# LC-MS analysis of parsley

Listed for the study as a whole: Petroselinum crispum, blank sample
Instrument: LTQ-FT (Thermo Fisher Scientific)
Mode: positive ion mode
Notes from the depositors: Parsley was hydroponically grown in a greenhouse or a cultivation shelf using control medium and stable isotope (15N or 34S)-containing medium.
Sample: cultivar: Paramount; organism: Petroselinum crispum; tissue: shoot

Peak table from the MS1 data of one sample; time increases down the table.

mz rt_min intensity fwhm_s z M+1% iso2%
1145.7482 56.48 5.6e4 26 - - -
425.3185 56.48 4.9e4 14 - - -
789.1325 56.48 4.8e4 12 - - -
963.5339 56.48 4.6e4 50 - - -
480.1706 56.48 4.4e4 48 - - -
448.2599 56.48 3.9e4 44 - - -
517.5931 56.48 3.8e4 50 - - -
448.5394 56.48 3.8e4 46 - - -
1144.2452 56.52 1.1e5 26 1 91 24
1117.1721 56.52 6.9e4 32 - - -
598.1043 56.52 6.8e4 12 - - -
561.6340 56.52 4.8e4 46 - - -
1172.2043 56.52 3.9e4 20 - - -
789.8745 56.55 1.0e5 18 - - -
1139.2683 56.55 9.2e4 35 1 59 -
1134.2438 56.55 6.6e4 34 1 59 30
1423.3167 56.55 5.7e4 22 2 140 -
502.6619 56.58 1.2e5 10 - - -
394.9503 56.58 7.1e4 16 - - -
425.3319 56.58 4.6e4 12 - - -
1343.8837 56.58 4.3e4 18 - - -
1136.7602 56.58 4.0e4 30 - - -
613.0646 56.58 3.6e4 16 1 49 -
581.1272 56.61 1.1e5 43 1 25 -
1144.7472 56.61 9.9e4 30 2 98 -
1155.2400 56.61 8.3e4 34 1 65 -
1171.2012 56.61 6.7e4 16 - - -
857.1883 56.61 5.3e4 20 2 133 -
578.1187 56.61 5.1e4 20 2 95 -
586.1045 56.65 1.2e5 22 2 85 -
1170.1960 56.65 4.1e4 10 - - -
654.0910 56.68 1.4e5 24 1 32 13
1189.4172 56.68 5.6e4 14 1 82 25
721.1984 56.75 6.6e4 16 1 38 -
552.8996 56.75 6.4e4 16 - - -
614.3220 56.78 4.8e4 8 - - -
552.8912 56.78 4.4e4 14 - - -
691.1092 56.78 3.9e4 14 - - -
663.3027 56.88 5.9e4 16 1 37 -
309.0969 56.91 8.1e4 21 1 13 -
614.3559 56.91 4.5e4 17 - - -
751.2083 56.95 4.0e4 17 1 37 -
589.1551 57.02 5.5e4 27 1 30 -
652.1588 57.23 5.4e4 201 - - -
857.2497 57.40 7.0e4 19 1 44 13
614.3673 57.40 4.1e4 8 - - -
552.9317 57.40 3.7e4 8 - - -
614.3483 57.50 3.9e4 10 - - -
835.2662 57.57 6.7e4 16 1 42 17
617.1863 57.67 1.1e5 26 1 33 5
601.2655 57.67 6.1e4 16 1 37 -
863.2605 57.70 5.9e4 16 1 50 13
247.0965 57.74 4.3e4 21 1 10 -
691.1380 57.74 3.8e4 39 - - -
614.3456 57.77 4.6e4 27 - - -
614.3242 57.80 5.0e4 13 - - -
552.8909 57.80 4.4e4 15 - - -
661.2502 57.84 8.2e4 21 1 40 -
552.9127 57.87 4.1e4 25 - - -
309.0968 57.92 1.4e5 19 1 13 -
473.1440 57.92 1.2e5 21 1 20 -
962.3083 57.92 8.5e4 15 1 51 18
511.1001 57.92 3.9e4 19 1 28 -
453.1391 57.95 4.3e4 19 1 22 -
614.3329 58.05 5.1e4 17 - - -
552.9031 58.05 4.5e4 12 - - -
691.1244 58.05 4.4e4 19 - - -
492.2409 58.12 4.8e4 6 1 40 -
614.3104 58.15 4.5e4 16 - - -
552.8804 58.15 3.8e4 14 - - -
685.2846 58.19 4.9e4 16 1 48 -
701.2588 58.19 4.7e4 16 1 37 -
492.2416 58.22 8.9e4 10 1 22 -
679.2976 58.22 4.5e4 24 1 43 -
614.3223 58.25 4.5e4 28 - - -
691.1080 58.25 3.8e4 14 - - -
859.2661 58.28 7.5e4 14 1 42 16
614.3321 58.43 4.1e4 8 - - -
771.2128 58.46 4.7e4 14 1 33 -
614.3418 58.53 3.8e4 10 - - -
471.1496 58.60 4.5e4 25 1 29 -
634.2128 58.63 7.7e4 23 1 33 8
661.2866 58.63 6.7e4 15 1 41 -
453.1390 58.63 6.0e4 23 1 21 -
676.2899 58.63 5.0e4 17 - - -
682.2705 58.63 3.9e4 17 1 40 -
781.1972 58.77 9.9e4 17 1 39 -
801.2235 58.77 9.0e4 17 1 48 14
552.8956 59.04 3.7e4 27 - - -
765.2237 59.08 1.0e5 17 1 41 10
643.2762 59.08 8.1e4 21 1 32 29
667.2740 59.08 4.5e4 17 1 42 -
614.3329 59.08 4.1e4 19 - - -
654.0906 59.18 4.2e4 31 1 28 -
576.1710 59.25 1.3e5 29 1 30 6
395.0972 59.25 9.2e4 29 1 20 -
801.2604 59.25 6.2e4 17 1 46 -
983.3185 59.32 7.8e4 17 1 49 20
643.2761 59.56 4.7e4 19 1 39 -
1117.2826 59.67 5.6e4 63 - - -
983.3183 59.71 6.0e4 18 1 50 -
614.3021 59.78 4.6e4 37 - - -
522.2237 60.09 4.7e4 14 1 25 -
552.8874 60.09 4.1e4 27 - - -
691.1062 60.09 4.0e4 14 - - -
667.2742 60.12 9.6e4 22 1 37 7
1289.5782 60.12 9.4e4 14 1 80 35
552.8765 60.12 4.2e4 14 - - -
683.2481 60.16 1.2e5 22 1 41 10
661.2871 60.16 9.0e4 28 1 35 -
662.3189 60.16 6.5e4 14 1 40 -
699.2117 60.16 5.8e4 18 1 41 -
1311.5599 60.16 4.3e4 16 1 84 30
691.0852 60.19 4.3e4 8 - - -
552.8949 60.22 4.1e4 24 - - -
691.1169 60.22 3.8e4 20 - - -
691.0984 60.29 4.0e4 33 - - -
801.2604 60.33 6.0e4 19 1 49 11
614.3173 60.33 4.8e4 27 - - -
614.3132 60.36 4.9e4 73 - - -
552.8831 60.36 3.8e4 23 - - -
629.2605 60.43 5.6e4 19 1 42 -
1037.3500 60.90 5.4e4 15 1 44 12
935.3541 61.00 9.3e4 22 1 50 19
793.3845 61.37 6.2e4 15 1 33 -
828.4220 61.37 3.6e4 15 1 40 -
1482.4948 62.33 3.7e4 77 - - -
1113.1252 62.37 5.7e4 86 - - -
918.9130 62.41 4.1e4 82 - - -
1148.1404 62.45 1.2e5 124 - - -
1149.1425 62.57 6.2e4 101 - - -
1111.6216 62.61 1.1e5 65 - - -
889.8983 62.61 5.5e4 73 - - -
1147.8900 62.61 4.9e4 84 - - -
614.2854 62.61 3.8e4 38 - - -
890.0984 62.69 4.3e4 65 - - -
1149.3930 62.69 3.7e4 103 - - -
614.2943 63.01 3.7e4 53 - - -
1148.8922 63.05 9.6e4 117 - - -
1034.5109 63.05 6.4e4 24 1 59 16
614.3003 63.05 3.7e4 34 - - -
614.2752 63.21 3.7e4 10 - - -
1327.7144 63.49 3.8e4 50 1 17 -
995.0368 63.57 6.2e4 50 2 82 -
614.2762 63.57 3.7e4 14 - - -
1326.0472 63.61 6.7e4 62 3 137 -
995.2871 63.61 6.5e4 52 2 66 -
1327.3802 63.65 6.1e4 57 1 22 -
614.2960 63.69 3.7e4 50 - - -
994.7869 63.80 4.4e4 62 - - -
316.2845 63.84 1.0e5 10 1 16 -
1004.5003 63.92 6.9e4 33 1 53 21
666.3691 65.07 1.1e5 18 1 34 7
631.3320 65.07 6.6e4 13 1 36 -
687.2985 65.07 3.7e4 18 1 30 -
811.2445 65.10 9.1e4 15 1 40 13
659.2710 65.25 9.3e4 20 1 37 8
643.2760 65.28 1.4e5 16 1 37 5
777.2596 65.28 1.2e5 20 1 44 11
536.2675 65.28 9.5e4 27 1 28 -
1002.4840 65.32 5.2e4 27 1 53 15
343.2954 65.62 5.2e4 18 1 18 -
974.4895 66.07 4.3e4 25 1 43 13
1016.4995 66.18 9.2e4 26 1 54 16
614.2972 66.43 4.2e4 16 - - -
552.8704 66.43 3.8e4 16 - - -
187.0383 66.58 8.2e4 31 1 15 -
614.3142 66.58 4.3e4 12 - - -
552.8859 66.58 3.7e4 34 - - -
614.3253 66.62 5.0e4 25 - - -
691.1080 66.62 3.9e4 25 - - -
187.0390 66.66 1.1e5 27 1 10 -
228.0654 66.66 6.0e4 23 - - -
552.8958 66.66 4.5e4 25 - - -
691.1201 66.73 3.9e4 23 - - -
318.3001 66.80 1.4e5 15 1 24 -
228.0656 66.84 3.7e4 20 - - -
1017.3338 67.19 4.9e4 78 - - -
634.3152 67.38 4.6e4 16 1 35 -
1017.8348 67.45 4.7e4 101 - - -
691.1141 67.49 3.7e4 57 - - -
614.3212 67.53 3.6e4 41 - - -
1017.5843 67.75 5.6e4 101 - - -
614.3287 67.75 4.7e4 14 - - -
552.8980 67.75 4.1e4 16 - - -
614.3081 67.83 4.3e4 14 - - -
1356.7780 68.02 4.2e4 112 - - -
614.3281 68.02 3.9e4 23 - - -
1210.9009 68.06 4.1e4 67 - - -
1209.6479 68.10 9.5e4 74 1 83 -
1209.8986 68.14 1.4e5 81 2 78 -
1209.3972 68.45 4.4e4 76 - - -
583.2550 68.49 9.8e4 16 1 32 6
614.3403 69.19 4.2e4 42 - - -
552.9078 69.19 3.7e4 40 - - -
1015.2661 69.27 5.9e4 26 2 120 -
1341.0509 69.27 4.3e4 45 1 52 -
1015.0157 69.27 3.8e4 24 2 192 -
1341.3856 69.31 4.5e4 26 1 32 31
1011.2734 69.31 4.2e4 26 2 100 -
1341.7210 69.31 4.0e4 28 1 21 22
1001.7861 69.35 1.1e5 24 2 104 -
1001.5346 69.35 6.5e4 24 2 195 -
614.3216 69.35 4.8e4 14 - - -
552.8916 69.35 4.0e4 10 - - -
691.1053 69.35 3.8e4 10 - - -
1011.5232 69.39 5.0e4 26 2 76 -
552.8847 69.39 3.9e4 22 - - -
614.3345 69.47 4.1e4 26 - - -
552.8995 69.47 3.8e4 43 - - -
634.3154 69.78 6.0e4 16 1 32 -
648.3309 70.47 5.1e4 14 1 23 -
1455.4161 70.67 6.2e4 21 3 239 -
1105.5452 70.67 4.3e4 18 2 97 -
1091.8152 70.71 6.1e4 20 - - -
1092.0656 70.75 1.3e5 23 2 115 -
1092.8179 70.75 9.3e4 24 - - -
617.4197 70.82 4.4e4 30 1 50 -
614.3480 70.86 4.0e4 16 - - -
247.0594 70.89 8.1e4 10 - - -
217.0485 71.10 9.5e4 8 - - -
248.0632 71.10 7.0e4 10 - - -
614.3116 71.15 6.3e4 8 - - -
552.8829 71.15 5.6e4 8 - - -
691.0978 71.15 5.1e4 12 - - -
232.0365 71.15 4.3e4 20 - - -
258.0396 71.22 1.1e5 24 1 17 -
552.8999 71.22 7.8e4 10 - - -
258.0383 71.22 4.7e4 26 - - -
248.0623 71.22 3.9e4 22 - - -
1127.6387 71.29 4.6e4 40 - - -
1125.8732 71.29 3.9e4 38 - - -
258.0758 71.32 1.1e5 8 1 18 -
614.3189 71.32 1.1e5 15 - - -
552.8896 71.32 1.0e5 17 - - -
691.1057 71.32 9.2e4 17 - - -
502.6283 71.32 6.0e4 17 - - -
1124.1132 71.32 5.3e4 42 - - -
467.0701 71.35 4.9e4 17 2 59 -
483.0731 71.35 4.0e4 42 - - -
480.4913 71.35 3.8e4 38 - - -
368.6072 71.35 3.8e4 31 - - -
966.1222 71.38 3.9e4 36 - - -
614.3252 71.41 9.8e4 21 - - -
964.8263 71.41 9.8e4 38 - - -
962.2446 71.41 9.7e4 38 - - -
691.1153 71.41 8.7e4 25 - - -
552.8949 71.41 8.5e4 21 - - -
218.0515 71.41 8.0e4 11 1 17 -
967.4218 71.41 7.1e4 38 - - -
748.6432 71.41 5.9e4 42 - - -
502.6349 71.41 5.9e4 21 - - -
563.8355 71.41 5.4e4 42 - - -
481.1341 71.41 4.1e4 34 - - -
921.4774 71.41 3.9e4 40 - - -
517.7171 71.44 1.1e5 38 - - -
202.0253 71.44 1.0e5 30 - - -
750.2050 71.44 8.0e4 40 - - -
843.0972 71.44 7.5e4 44 - - -
243.0516 71.44 7.3e4 32 1 29 -
747.0878 71.44 7.1e4 38 - - -
673.2209 71.44 6.9e4 40 - - -
612.6464 71.44 5.7e4 38 - - -
372.5432 71.44 5.4e4 21 - - -
675.7510 71.44 5.2e4 42 - - -
1122.3595 71.44 5.1e4 41 - - -
1382.1847 71.44 4.9e4 32 - - -
1105.7607 71.44 4.5e4 32 - - -
481.7787 71.44 4.2e4 34 - - -
674.4836 71.44 4.1e4 36 - - -
425.3044 71.44 3.6e4 17 - - -
243.0526 71.48 1.4e5 24 1 13 -
562.9527 71.48 1.0e5 40 - - -
561.1957 71.48 8.0e4 40 - - -
452.0648 71.48 7.9e4 24 2 60 -
614.7411 71.48 7.0e4 42 - - -
560.3213 71.48 6.7e4 38 - - -
519.2121 71.48 6.1e4 40 2 43 -
520.7159 71.48 4.7e4 38 - - -
562.0729 71.48 4.1e4 40 - - -
520.3391 71.48 3.8e4 38 2 48 -
202.0260 71.51 1.2e5 26 1 23 -
552.9044 71.51 9.1e4 27 - - -
959.6767 71.51 7.5e4 40 - - -
502.6416 71.51 6.1e4 8 - - -
677.0231 71.51 4.9e4 42 - - -
394.9324 71.51 4.5e4 34 - - -
518.4635 71.51 4.3e4 34 - - -
520.4646 71.51 4.0e4 38 1 33 -
614.3345 71.54 1.1e5 32 - - -
691.1289 71.54 9.4e4 31 - - -
217.0469 71.54 5.8e4 25 - - -
789.8558 71.54 5.3e4 19 - - -
394.9364 71.54 4.6e4 21 - - -
1105.7838 71.54 4.3e4 30 - - -
841.1250 71.54 3.8e4 42 - - -
518.8376 71.54 3.7e4 40 2 45 -
614.3423 71.57 1.1e5 13 - - -
502.6599 71.57 4.0e4 17 - - -
846.0727 71.57 3.9e4 40 - - -
394.9407 71.57 3.8e4 15 - - -
497.3104 71.60 7.8e4 17 1 37 -
715.3284 71.60 6.8e4 9 1 36 -
353.2684 71.60 6.8e4 15 1 19 -
1120.6107 71.60 5.4e4 44 - - -
515.3210 71.60 5.1e4 17 1 35 -
715.3302 71.64 5.3e4 19 1 47 -
552.8943 71.66 7.8e4 12 - - -
699.3551 71.66 7.7e4 19 - - -
614.3172 71.66 5.9e4 12 - - -
552.8866 71.66 5.3e4 14 - - -
614.3224 71.69 7.7e4 18 - - -
789.8340 71.69 3.8e4 14 - - -
552.8990 71.80 5.3e4 12 - - -
409.1620 72.28 4.9e4 32 - - -
795.3344 72.38 4.5e4 20 1 48 21
614.3051 72.41 4.5e4 12 - - -
249.2060 72.51 4.8e4 23 - - -
271.1879 72.60 3.8e4 21 - - -
249.2060 72.70 3.9e4 12 - - -
217.0492 72.73 4.1e4 14 - - -
973.5737 72.80 1.1e5 16 1 60 14
525.2456 72.83 1.3e5 24 1 26 8
1011.5285 72.83 5.9e4 18 1 50 -
955.5628 72.83 5.5e4 12 1 55 -
990.5996 72.87 1.3e5 16 1 59 23
509.2717 72.87 1.3e5 20 1 25 -
995.5547 72.87 1.1e5 18 1 50 10
253.0816 72.87 7.7e4 12 - - -
502.6382 72.90 5.7e4 14 - - -
694.4001 72.96 5.9e4 16 - - -
502.6192 73.00 9.9e4 14 - - -
394.9161 73.00 5.9e4 18 - - -
425.2917 73.00 4.6e4 24 - - -
368.5896 73.00 4.6e4 22 - - -
460.7313 73.00 4.2e4 22 - - -
739.3676 73.00 3.9e4 14 1 48 -
691.1103 73.03 1.4e5 8 - - -
677.3738 73.03 9.0e4 18 1 37 -
789.8367 73.03 8.4e4 8 - - -
1105.7538 73.03 6.6e4 18 - - -
921.4708 73.03 5.5e4 20 - - -
394.9267 73.03 3.8e4 12 - - -
959.6777 73.06 1.4e5 30 - - -
1120.6114 73.06 1.3e5 30 - - -
967.4208 73.06 1.3e5 30 - - -
673.2213 73.06 1.2e5 30 - - -
748.6432 73.06 1.1e5 31 - - -
560.3218 73.06 1.1e5 31 - - -
1124.1136 73.06 1.1e5 30 - - -
1122.3594 73.06 1.0e5 26 - - -
1127.6370 73.06 1.0e5 30 - - -
677.0224 73.06 9.5e4 27 - - -
675.7505 73.06 9.5e4 30 - - -
519.2121 73.06 9.5e4 33 2 50 -
789.8193 73.06 8.8e4 16 - - -
552.8665 73.06 8.2e4 14 - - -
563.8348 73.06 8.1e4 33 - - -
1125.8729 73.06 7.8e4 28 - - -
841.1258 73.06 7.5e4 30 - - -
520.4641 73.06 7.4e4 30 - - -
518.8376 73.06 7.1e4 31 - - -
481.1343 73.06 6.9e4 31 - - -
518.4637 73.06 6.8e4 31 2 66 -
691.0757 73.06 6.6e4 22 - - -
847.0678 73.06 6.6e4 33 - - -
482.1015 73.06 6.3e4 30 - - -
966.1213 73.06 6.1e4 32 - - -
519.5871 73.06 5.8e4 30 - - -
839.1635 73.06 5.7e4 30 - - -
517.9661 73.06 5.7e4 33 - - -
751.7725 73.06 5.6e4 24 - - -
479.8505 73.06 5.3e4 30 - - -
671.9635 73.06 5.1e4 27 - - -
610.5668 73.06 4.9e4 32 - - -
561.6341 73.06 4.5e4 26 - - -
552.8562 73.06 4.2e4 14 - - -
480.7055 73.06 3.8e4 36 - - -
394.9109 73.06 3.7e4 14 - - -
612.6466 73.10 9.6e4 31 - - -
929.4526 73.10 7.8e4 14 1 63 -
1353.9969 73.10 6.7e4 18 - - -
674.4836 73.10 6.7e4 29 - - -
483.0726 73.10 6.6e4 31 - - -
613.6915 73.10 6.5e4 30 - - -
253.0792 73.10 6.5e4 20 - - -
516.9734 73.10 6.1e4 31 2 59 -
560.7585 73.10 6.0e4 32 - - -
502.6097 73.10 5.0e4 18 - - -
518.3392 73.10 5.0e4 32 - - -
518.0903 73.10 4.9e4 30 2 74 -
840.1432 73.10 4.3e4 27 - - -
483.7223 73.10 4.2e4 29 - - -
1129.4077 73.10 4.2e4 32 - - -
516.2314 73.10 4.1e4 31 - - -
518.7128 73.10 3.7e4 32 - - -
519.9626 73.10 3.7e4 33 - - -
460.7364 73.10 3.6e4 27 - - -
552.9085 73.13 1.3e5 24 - - -
520.7152 73.13 7.6e4 31 - - -
